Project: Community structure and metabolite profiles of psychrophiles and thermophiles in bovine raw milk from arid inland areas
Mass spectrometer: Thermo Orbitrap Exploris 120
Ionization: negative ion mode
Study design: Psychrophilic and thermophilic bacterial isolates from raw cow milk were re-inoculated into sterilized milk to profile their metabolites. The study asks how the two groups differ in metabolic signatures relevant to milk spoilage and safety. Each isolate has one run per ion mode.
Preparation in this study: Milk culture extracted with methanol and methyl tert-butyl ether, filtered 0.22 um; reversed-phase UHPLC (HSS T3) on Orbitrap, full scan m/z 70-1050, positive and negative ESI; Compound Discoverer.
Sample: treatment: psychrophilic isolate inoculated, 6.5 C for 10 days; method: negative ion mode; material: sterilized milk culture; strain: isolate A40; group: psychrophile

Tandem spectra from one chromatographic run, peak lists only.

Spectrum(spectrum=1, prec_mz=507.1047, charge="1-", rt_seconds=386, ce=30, mass_to_charge=[55.9115,60.9762,329.0031,347.0095,461.0316,461.0997,462.1003], I=[2,2,6,3,2,100,15])

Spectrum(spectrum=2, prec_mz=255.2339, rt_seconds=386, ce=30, mass_to_charge=[255.2057,255.2339], I=[2,100])

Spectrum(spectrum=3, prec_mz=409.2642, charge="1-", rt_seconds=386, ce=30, mass_to_charge=[65.9948,117.1521,178.9968,189.8667,273.0775,391.1879,391.2361,392.2380,409.2639], I=[2,2,2,2,3,2,100,13,98])

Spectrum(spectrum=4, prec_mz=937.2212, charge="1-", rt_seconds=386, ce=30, mass_to_charge=[100.9341,144.9243,229.0137,243.9544,382.0033,489.8907,571.1153,631.1381,651.1415,671.1434,691.1594,845.9559], I=[100,23,7,8,8,7,13,12,10,15,14,8])

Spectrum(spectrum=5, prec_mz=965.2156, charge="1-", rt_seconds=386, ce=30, mass_to_charge=[116.9291,439.0581,459.0640,479.0686,499.0752,519.0828,520.0897,539.0890,540.0967,559.0960,560.1000,579.1021,580.1080,599.1091,600.1104,619.1161,620.1163,639.1218,640.1259,659.1276,660.1320,679.1344,699.1420,700.1442,719.1473,720.1551,739.1524,759.1632], I=[11,7,14,20,40,65,9,69,9,79,11,89,12,90,12,100,13,76,12,52,11,46,53,11,81,12,49,12])

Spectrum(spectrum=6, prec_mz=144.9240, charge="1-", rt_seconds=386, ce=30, mass_to_charge=[48.0075,100.9341,116.9290], I=[3,100,3])

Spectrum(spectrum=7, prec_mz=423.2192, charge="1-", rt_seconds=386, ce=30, mass_to_charge=[152.9971,241.2188,248.0700,272.0710,286.0881,287.0947,354.1488,408.2005], I=[53,62,44,100,70,65,37,82])

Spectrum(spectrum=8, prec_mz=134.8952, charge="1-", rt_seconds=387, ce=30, mass_to_charge=[134.0473,134.8668,134.8953,134.9168,134.9222,134.9394], I=[1,3,100,1,1,1])

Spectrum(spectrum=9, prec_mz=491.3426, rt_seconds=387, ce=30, mass_to_charge=[175.1163,433.2650,434.2667], I=[1,100,13])

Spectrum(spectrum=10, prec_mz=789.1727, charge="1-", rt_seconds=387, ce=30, mass_to_charge=[116.9292,152.9969,255.2340,279.2341,281.2519,283.2647,284.2699,286.3506,351.8715,414.8204,430.1235,431.1958,709.1414], I=[44,39,35,23,100,28,23,19,19,17,20,26,18])

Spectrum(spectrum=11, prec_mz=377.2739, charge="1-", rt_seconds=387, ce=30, mass_to_charge=[67.0791,124.9529,180.8837,232.9663,245.2233], I=[79,100,91,85,77])

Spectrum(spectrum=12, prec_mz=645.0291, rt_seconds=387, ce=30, mass_to_charge=[70.9922,76.1068,311.8980,359.0690,379.0736,399.0837,419.0952,459.0988,512.1699,513.1675,573.3885,627.5228], I=[38,38,34,50,35,98,60,35,92,66,45,100])

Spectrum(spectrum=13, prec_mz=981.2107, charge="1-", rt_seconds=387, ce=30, mass_to_charge=[103.0403,103.8785,188.9118,255.2337,277.2183,279.2325,281.2486,449.0405,469.0450,471.0476,489.0592,491.0510,511.0635,531.0650,555.0914,575.0930,595.0973,615.1053,635.1087,655.1180,675.1257,695.1365,715.1432,735.1450,755.1555], I=[31,18,17,73,21,44,23,25,22,35,24,30,38,21,34,59,100,73,64,64,51,48,89,89,45])

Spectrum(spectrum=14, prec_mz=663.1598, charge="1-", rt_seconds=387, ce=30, mass_to_charge=[186.7986,227.2031,241.2196,255.2337,367.2982,417.0899,457.1031,512.1701,513.1622,540.0542], I=[44,50,100,43,53,50,42,93,60,51])

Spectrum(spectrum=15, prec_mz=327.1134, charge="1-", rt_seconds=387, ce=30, mass_to_charge=[54.9581,281.2859,295.2290,309.2448], I=[11,100,95,19])

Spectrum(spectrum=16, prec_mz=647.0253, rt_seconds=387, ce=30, mass_to_charge=[78.9596,106.8761,152.9962,154.9223,233.9609,255.2335,318.2141,346.9205,388.9688,389.9687,409.2420,461.0082,469.2143,499.3307,503.0535,583.2980,628.5308], I=[13,5,31,6,5,100,5,50,80,7,8,25,18,6,6,9,8])

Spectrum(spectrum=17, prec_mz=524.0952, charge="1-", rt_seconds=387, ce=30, mass_to_charge=[61.9886,140.0573,312.2278,391.2356,392.2372,404.7933,469.2149,505.3243], I=[42,2,2,100,28,2,3,3])

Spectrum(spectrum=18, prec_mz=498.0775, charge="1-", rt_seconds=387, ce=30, mass_to_charge=[189.1246,242.8175,461.1023,462.1017,463.8385], I=[31,30,100,92,30])

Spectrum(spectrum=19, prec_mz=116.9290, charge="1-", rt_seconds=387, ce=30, mass_to_charge=[99.9262,116.9291], I=[2,100])

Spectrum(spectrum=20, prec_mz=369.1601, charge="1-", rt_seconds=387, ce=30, mass_to_charge=[75.9351,168.9903,323.3323], I=[44,100,74])

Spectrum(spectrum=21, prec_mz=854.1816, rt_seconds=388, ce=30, mass_to_charge=[99.1205,196.8970,223.2814,283.2651,303.2355,632.9001,710.6621], I=[11,22,11,60,100,13,11])

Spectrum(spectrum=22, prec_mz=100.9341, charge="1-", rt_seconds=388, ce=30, mass_to_charge=[59.0141,73.0298,100.9341], I=[1,2,100])

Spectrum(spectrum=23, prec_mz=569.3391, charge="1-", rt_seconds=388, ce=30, mass_to_charge=[68.9512,228.0557,284.2697,391.1843,391.2356,392.2377,505.3258,523.3314], I=[1,1,1,2,100,15,3,5])

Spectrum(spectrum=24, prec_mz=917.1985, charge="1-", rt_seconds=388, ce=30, mass_to_charge=[116.9294,232.8177,244.0620,278.9477], I=[100,20,24,23])

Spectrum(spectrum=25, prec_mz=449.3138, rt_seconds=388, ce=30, mass_to_charge=[72.8813,269.0364,271.0339,319.7203], I=[38,74,100,36])

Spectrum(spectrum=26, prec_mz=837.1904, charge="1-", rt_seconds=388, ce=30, mass_to_charge=[116.9295,152.9964,168.0445,269.2493,283.2629,391.0584,411.0618,431.0675,451.0753,471.0821,491.0892,492.0916,511.0958,512.1007,531.1038,532.1033,551.1102,552.1124,571.1159,572.1215,591.1227,592.1239,611.1288,612.1281,631.1352,632.1384,651.1464,786.6592], I=[8,7,5,9,11,11,16,31,40,50,66,10,76,8,99,9,100,15,76,12,51,6,50,6,62,8,23,11])

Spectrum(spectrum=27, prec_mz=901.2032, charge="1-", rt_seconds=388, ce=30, mass_to_charge=[116.9292,415.0579,435.0641,455.0695,475.0771,495.0840,515.0892,525.3779,535.0953,555.1025,556.1093,575.1094,576.1142,595.1158,596.1188,615.1222,616.1232,635.1318,636.1338,654.4460,655.1370,675.1421,695.1499,734.5227,735.5287,842.5455,863.5863,864.5856], I=[12,8,8,24,37,44,53,7,63,83,10,100,13,78,9,71,7,46,7,6,30,54,37,21,28,10,17,25])

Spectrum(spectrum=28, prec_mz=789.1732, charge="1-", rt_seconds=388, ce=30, mass_to_charge=[116.9294,152.9977,167.1367,255.2344,267.2335,281.2490,283.2667,284.2676,356.1980,431.1934,524.1022,583.1204,598.8677,724.8403], I=[54,29,19,64,23,100,42,23,19,31,34,23,20,19])

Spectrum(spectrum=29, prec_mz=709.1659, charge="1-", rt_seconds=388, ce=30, mass_to_charge=[78.9595,116.9291,130.0881,152.9961,241.2190,255.2352,274.8813,275.8828,343.0571,363.0639,383.0678,388.9678,389.9718,390.9686,403.0742,406.3456,406.9823,423.0837,424.3560,443.0895,463.0959,483.1057,503.1102,523.1203,541.2576,543.1240,583.3027,663.5065], I=[12,14,11,21,17,14,45,17,21,27,40,65,25,24,63,32,13,67,84,100,83,54,25,81,45,24,44,55])

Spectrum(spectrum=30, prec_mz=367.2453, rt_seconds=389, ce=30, mass_to_charge=[108.8445,148.0783,175.2086,367.2497], I=[26,40,24,100])

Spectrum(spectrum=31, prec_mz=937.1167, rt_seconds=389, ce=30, mass_to_charge=[100.9341,144.9241,180.8210,691.1566], I=[100,30,9,10])

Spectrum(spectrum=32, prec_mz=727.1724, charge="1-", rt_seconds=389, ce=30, mass_to_charge=[78.9596,112.0962,152.9966,267.2314,269.2518,277.2192,279.2343,280.2373,281.2491,309.2812,311.2966,421.0845,441.0909,447.2881,465.3017,512.4006,521.1212], I=[20,4,39,5,5,7,47,5,11,7,100,11,6,9,10,5,8])

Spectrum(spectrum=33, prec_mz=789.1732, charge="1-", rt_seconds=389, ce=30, mass_to_charge=[103.0404,116.9290,152.9961,196.8961,255.2339,267.2331,279.2342,281.2496,282.2529,283.2675,284.2692,295.2658,357.0358,377.0424,397.0479,417.0559,431.1909,437.0616,457.0657,477.0761,483.0851,484.0902,503.0937,504.0981,523.1022,543.1043,583.1185,641.0070], I=[13,58,33,20,74,12,19,100,16,37,28,13,11,17,14,15,27,16,13,11,12,11,16,11,23,15,11,14])

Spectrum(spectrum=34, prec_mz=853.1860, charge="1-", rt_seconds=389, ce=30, mass_to_charge=[103.0408,255.2349,283.2627,423.0425,463.0580,507.0863,527.0931,547.1006,567.1050,587.1074,607.1172,627.1221,647.1388,691.6729,771.2451], I=[53,82,59,60,57,63,65,100,66,82,63,83,93,50,57])

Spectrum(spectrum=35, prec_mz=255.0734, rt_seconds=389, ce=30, mass_to_charge=[75.1287,84.4459,90.3190,96.5834,97.5565,146.7346,158.8769], I=[81,100,88,85,90,91,98])

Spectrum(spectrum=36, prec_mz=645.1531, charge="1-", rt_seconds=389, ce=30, mass_to_charge=[78.9597,116.9290,152.9965,227.2028,241.2196,253.2195,255.2345,319.0560,339.0637,359.0675,379.0774,381.2088,399.0822,400.0893,407.1908,409.2051,419.0873,439.0965,459.1027,465.2738,466.2798,479.1115,508.3152,511.1664,512.1708,513.1692,573.4008,627.5228], I=[5,10,17,5,6,5,14,8,19,22,25,4,44,5,9,10,32,14,13,5,5,30,5,21,53,38,5,100])

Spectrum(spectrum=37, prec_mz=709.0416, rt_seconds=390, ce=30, mass_to_charge=[186.8384,235.8964,255.2337,274.8832,383.0694,388.9710,389.9713,403.0743,406.3474,423.0825,424.3590,443.0899,463.0939,483.1068,503.1136,523.1168,663.5103], I=[36,36,48,65,58,81,50,64,58,77,65,100,73,42,59,81,52])

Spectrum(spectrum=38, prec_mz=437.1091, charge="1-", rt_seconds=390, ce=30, mass_to_charge=[152.9964,213.2143,267.3120,294.0491,427.2476], I=[100,61,72,71,83])

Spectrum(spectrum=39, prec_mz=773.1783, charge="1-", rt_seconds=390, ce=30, mass_to_charge=[89.0249,101.0250,116.9289,119.0357,152.9962,168.0435,178.8847,196.8958,255.2334,281.2497,282.2525,283.2651,284.2686,309.2818,407.0690,427.0757,447.0825,467.0906,487.0964,507.1037,527.1094,546.4907,547.1207,564.5069,567.1216,587.1292,641.0014,642.0041], I=[2,2,8,2,3,4,3,14,2,100,9,21,2,6,4,6,8,8,11,11,8,2,5,2,8,6,5,2])

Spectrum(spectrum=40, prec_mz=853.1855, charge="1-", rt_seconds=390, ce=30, mass_to_charge=[105.9423,134.8959,168.0434,178.8853,196.8947,243.7383,255.2330,283.2673,303.2342,331.2664,527.0924,547.1025,567.1077,568.1034], I=[9,11,9,11,21,8,10,45,100,11,20,12,11,10])

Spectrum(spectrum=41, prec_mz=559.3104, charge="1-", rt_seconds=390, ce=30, mass_to_charge=[109.9720,111.9284,121.8416,391.2351], I=[46,36,39,100])

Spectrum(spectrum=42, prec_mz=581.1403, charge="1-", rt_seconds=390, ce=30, mass_to_charge=[61.9886,67.0772,76.9084,83.0901,116.9289,152.9966,184.0932,187.1840,253.2207,254.2197,255.2337,279.2343,281.2483,315.0630,335.0713,355.0761,375.0844,395.0926,415.1017,435.1041,534.1442,535.1378], I=[30,15,19,16,85,49,17,16,22,20,62,46,18,26,29,42,35,35,19,21,88,100])

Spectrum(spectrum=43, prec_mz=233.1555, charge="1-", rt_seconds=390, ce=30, mass_to_charge=[233.1557], I=[100])

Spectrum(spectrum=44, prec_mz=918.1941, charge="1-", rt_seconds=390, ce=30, mass_to_charge=[99.2570,116.9293,120.7991,125.5285,297.5468,577.2543,720.2932], I=[19,100,19,18,20,20,19])

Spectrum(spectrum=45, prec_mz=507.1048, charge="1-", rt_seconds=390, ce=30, mass_to_charge=[196.1655,253.2173,281.2317,309.0713,320.6946,329.0038,347.0146,461.0159,461.0292,461.0992,462.1028], I=[3,3,3,4,3,5,5,3,2,100,17])

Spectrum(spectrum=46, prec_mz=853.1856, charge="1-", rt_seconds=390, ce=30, mass_to_charge=[103.0406,134.8952,168.0442,196.8952,283.2654,303.2341,353.3430,401.0407,421.0491,441.0551,461.0626,463.0611,481.0705,507.0857,508.3460,527.0906,528.0956,541.0884,547.0983,567.1046,568.1121,587.1113,588.1127,607.1194,627.1222,628.1277,647.1325,648.1347], I=[8,9,9,22,46,100,8,10,12,8,9,7,7,8,7,13,8,8,14,18,11,12,10,11,14,8,10,8])

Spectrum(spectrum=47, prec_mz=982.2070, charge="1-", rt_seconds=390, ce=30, mass_to_charge=[122.8874,255.2346,277.2202,280.2373,298.0337,633.3058], I=[13,100,30,14,16,14])

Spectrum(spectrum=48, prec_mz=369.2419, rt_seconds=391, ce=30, mass_to_charge=[91.0374,168.9895,275.3249,323.1551], I=[60,66,65,100])

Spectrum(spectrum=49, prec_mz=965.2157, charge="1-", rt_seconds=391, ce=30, mass_to_charge=[459.0644,479.0688,499.0759,519.0825,520.0852,539.0887,540.0932,559.0970,560.1002,579.1032,580.1068,599.1091,600.1144,619.1152,620.1209,639.1222,640.1280,659.1282,660.1336,679.1348,680.1429,699.1394,700.1425,719.1474,720.1482,739.1545,740.1561,759.1674], I=[11,25,31,45,5,47,7,61,7,79,13,93,13,100,15,98,11,86,9,59,5,46,6,49,6,41,6,17])

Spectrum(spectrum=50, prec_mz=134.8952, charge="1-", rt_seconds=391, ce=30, mass_to_charge=[134.0479,134.8688,134.8953,134.9221,134.9400], I=[1,2,100,1,1])

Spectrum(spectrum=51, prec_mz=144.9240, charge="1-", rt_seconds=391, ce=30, mass_to_charge=[100.9341,110.9733,120.9553], I=[100,4,3])
